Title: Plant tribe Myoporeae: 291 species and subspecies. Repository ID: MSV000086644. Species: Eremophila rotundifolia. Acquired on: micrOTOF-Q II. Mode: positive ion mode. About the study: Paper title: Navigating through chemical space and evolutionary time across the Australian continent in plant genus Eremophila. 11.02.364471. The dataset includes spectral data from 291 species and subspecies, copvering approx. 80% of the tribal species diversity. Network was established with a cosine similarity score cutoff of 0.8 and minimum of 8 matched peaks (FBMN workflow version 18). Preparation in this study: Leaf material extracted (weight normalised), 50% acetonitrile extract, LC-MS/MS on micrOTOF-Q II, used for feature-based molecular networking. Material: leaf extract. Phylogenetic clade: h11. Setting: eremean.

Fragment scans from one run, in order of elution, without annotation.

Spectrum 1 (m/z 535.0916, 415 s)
287.0552: 999,
127.0404: 193,
288.0655: 137,
85.0287: 101,
177.0545: 96,
109.0284: 78,
159.0286: 68,
105.0189: 64,
145.0485: 61,
231.0484: 54,
69.0328: 49,
147.0309: 43,
81.0377: 43

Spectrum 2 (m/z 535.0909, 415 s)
287.0553: 999,
288.0555: 204,
127.0394: 155,
159.0312: 125,
177.0549: 104,
85.0272: 82,
145.0483: 63,
81.0366: 60,
109.0280: 58

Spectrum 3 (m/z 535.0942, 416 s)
287.0541: 999,
288.0578: 225,
127.0391: 192,
85.0280: 99,
145.0470: 81,
177.0565: 80,
109.0275: 75,
159.0337: 51,
105.0162: 41

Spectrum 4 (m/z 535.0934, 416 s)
287.0547: 999,
127.0398: 147,
288.0600: 136,
109.0293: 87,
159.0284: 80,
145.0494: 75,
85.0278: 71,
81.0326: 40,
231.0506: 40

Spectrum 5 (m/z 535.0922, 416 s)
287.0546: 999,
288.0580: 172,
127.0393: 149,
85.0274: 107,
109.0284: 75,
159.0280: 75,
145.0507: 72,
231.0505: 60,
105.0205: 45,
177.0516: 44,
87.0062: 44

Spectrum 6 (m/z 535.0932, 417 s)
287.0558: 999,
288.0572: 186,
127.0397: 156,
159.0299: 87,
109.0281: 82,
85.0265: 70,
145.0483: 58,
105.0204: 51,
231.0484: 48

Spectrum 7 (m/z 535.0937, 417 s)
287.0550: 999,
127.0378: 163,
288.0581: 157,
85.0287: 96,
109.0269: 86,
145.0496: 78,
159.0287: 60,
105.0178: 48

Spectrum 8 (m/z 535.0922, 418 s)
287.0549: 999,
288.0573: 217,
127.0383: 183,
85.0277: 97,
145.0486: 88,
109.0277: 87,
159.0291: 55,
105.0183: 47

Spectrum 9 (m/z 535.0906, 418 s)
287.0533: 999,
288.0544: 178,
127.0381: 164,
85.0286: 96,
159.0278: 71,
145.0502: 65,
109.0277: 64,
105.0177: 47

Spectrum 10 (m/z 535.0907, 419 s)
287.0544: 999,
127.0377: 182,
288.0563: 151,
85.0279: 88,
159.0296: 73,
109.0317: 60,
145.0528: 55,
105.0178: 53,
231.0525: 44,
81.0335: 43

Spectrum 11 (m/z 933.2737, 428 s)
309.0947: 999,
163.0393: 337,
310.0944: 162,
325.0909: 130,
455.1481: 112,
456.1772: 50

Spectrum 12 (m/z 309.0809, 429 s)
163.0378: 999,
145.0342: 185,
164.0471: 120,
144.0788: 69,
118.0345: 63,
136.0428: 51,
149.0722: 44

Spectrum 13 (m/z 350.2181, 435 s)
304.2276: 999,
180.0988: 510,
332.2168: 425,
134.0946: 397,
193.0894: 382,
237.1098: 368

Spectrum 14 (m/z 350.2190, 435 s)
304.2291: 999,
180.1015: 855,
332.2435: 343,
313.3215: 333,
304.3526: 317,
85.0451: 271,
134.0945: 256

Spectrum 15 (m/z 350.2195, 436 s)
180.1061: 999,
304.2271: 889,
134.0938: 509,
286.2188: 445,
132.0787: 419,
306.2823: 387,
227.0502: 348,
305.2060: 348

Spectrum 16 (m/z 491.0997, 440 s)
287.0528: 999,
331.0842: 262,
288.0567: 187,
187.0551: 185,
177.0554: 115,
81.0329: 91,
109.0292: 84,
127.0424: 55,
332.1546: 52

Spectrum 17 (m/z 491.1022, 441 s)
287.0527: 999,
331.0800: 350,
288.0670: 176,
109.0268: 132,
81.0317: 131,
187.0619: 114,
85.0280: 71,
127.0369: 68,
97.0283: 58,
276.1118: 58,
177.0554: 57,
395.1287: 57,
163.0487: 52,
121.0985: 51

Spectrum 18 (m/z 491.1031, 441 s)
287.0545: 999,
331.0808: 275,
288.0535: 216,
177.0544: 182,
187.0645: 162,
127.0391: 115,
69.0342: 81,
289.0625: 73,
109.0278: 70,
81.0410: 64,
97.0282: 64,
332.0857: 50

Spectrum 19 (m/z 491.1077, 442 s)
287.0535: 999,
331.0789: 490,
109.0275: 207,
127.0383: 178,
177.0511: 172,
288.0618: 163,
85.0267: 92,
187.0644: 86,
81.0323: 57,
97.0284: 52,
188.0665: 51,
69.0317: 50

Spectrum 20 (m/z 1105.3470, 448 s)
391.1383: 999,
195.0663: 486,
197.0808: 373,
553.1838: 285,
392.1412: 236,
373.1262: 224,
177.0525: 155,
341.1191: 137,
179.0683: 110,
554.1977: 73,
196.0692: 62,
339.1092: 59,
535.1707: 51

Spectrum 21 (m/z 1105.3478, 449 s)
391.1379: 999,
195.0661: 393,
197.0804: 337,
373.1258: 248,
553.1926: 209,
392.1386: 196,
179.0691: 144,
177.0543: 111,
554.1887: 99,
341.1256: 71,
374.1415: 70,
339.1126: 48

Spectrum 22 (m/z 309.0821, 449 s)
163.0382: 999,
145.0289: 124,
135.0444: 111,
164.0418: 104,
117.0321: 95,
83.0474: 84,
121.1042: 63,
93.0700: 55,
89.0545: 50,
157.0660: 44,
136.0564: 43

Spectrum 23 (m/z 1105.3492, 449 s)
391.1365: 999,
195.0642: 475,
197.0808: 268,
553.1858: 230,
373.1280: 209,
392.1421: 192,
177.0557: 161,
179.0692: 142,
341.1223: 122,
339.1091: 64,
554.1976: 62,
374.1330: 47,
393.1485: 42,
535.1761: 42

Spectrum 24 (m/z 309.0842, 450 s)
163.0406: 999,
135.0453: 185,
145.0266: 154,
164.0420: 154,
83.0473: 124,
117.0342: 44

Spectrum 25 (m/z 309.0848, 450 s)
163.0379: 999,
135.0428: 132,
164.0432: 107,
145.0324: 102,
117.0320: 68,
83.0486: 41

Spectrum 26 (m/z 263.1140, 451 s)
95.0119: 999,
119.0851: 180,
173.0603: 164,
145.0638: 148,
96.0183: 136,
83.0482: 114,
129.0688: 84,
143.0839: 80,
117.0701: 79,
147.0829: 74,
99.0403: 62,
110.0391: 57,
71.0544: 53,
93.0686: 50,
92.0536: 46,
173.9494: 46,
116.0624: 44,
144.0520: 44

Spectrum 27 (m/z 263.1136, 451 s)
95.0140: 999,
145.0645: 347,
147.0816: 195,
173.0597: 186,
117.0683: 114,
91.0532: 105,
135.0831: 102,
99.0445: 96,
81.0738: 85,
165.0877: 78,
93.0719: 74,
107.0868: 73,
119.0794: 68,
83.0614: 66,
174.0617: 64,
95.0493: 59,
163.0734: 58,
130.0754: 52

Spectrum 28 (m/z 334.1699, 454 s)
99.0438: 999,
171.0654: 429,
153.0557: 397,
199.0598: 140,
111.0436: 110,
113.0243: 96,
217.0722: 83,
172.0682: 76,
100.0479: 73,
125.0566: 68,
113.0597: 67,
100.0704: 51,
85.0673: 48,
165.1400: 48,
119.0844: 43,
175.1122: 43,
147.1152: 40

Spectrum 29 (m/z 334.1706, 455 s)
99.0446: 999,
153.0535: 491,
171.0665: 482,
113.0227: 305,
199.0553: 275,
125.0569: 105,
217.0681: 96,
235.1250: 92,
101.0223: 87,
97.0301: 76,
147.1194: 72,
111.0449: 62,
100.0434: 62,
71.0500: 59,
172.0738: 55,
139.0323: 53,
217.1247: 51,
139.0759: 49,
165.1319: 45,
121.1188: 45,
139.1179: 45,
121.0689: 43,
189.1242: 40,
193.1211: 40

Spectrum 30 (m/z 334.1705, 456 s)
99.0440: 999,
171.0650: 569,
153.0533: 428,
199.0601: 291,
113.0225: 149,
147.1124: 81,
217.0714: 74,
217.1182: 66,
101.0194: 59,
93.0673: 55,
109.0617: 55,
135.1183: 53,
179.0695: 53,
161.1264: 52,
200.0666: 51,
172.0678: 46,
218.0766: 44,
163.1137: 43,
111.0410: 43,
165.1288: 41
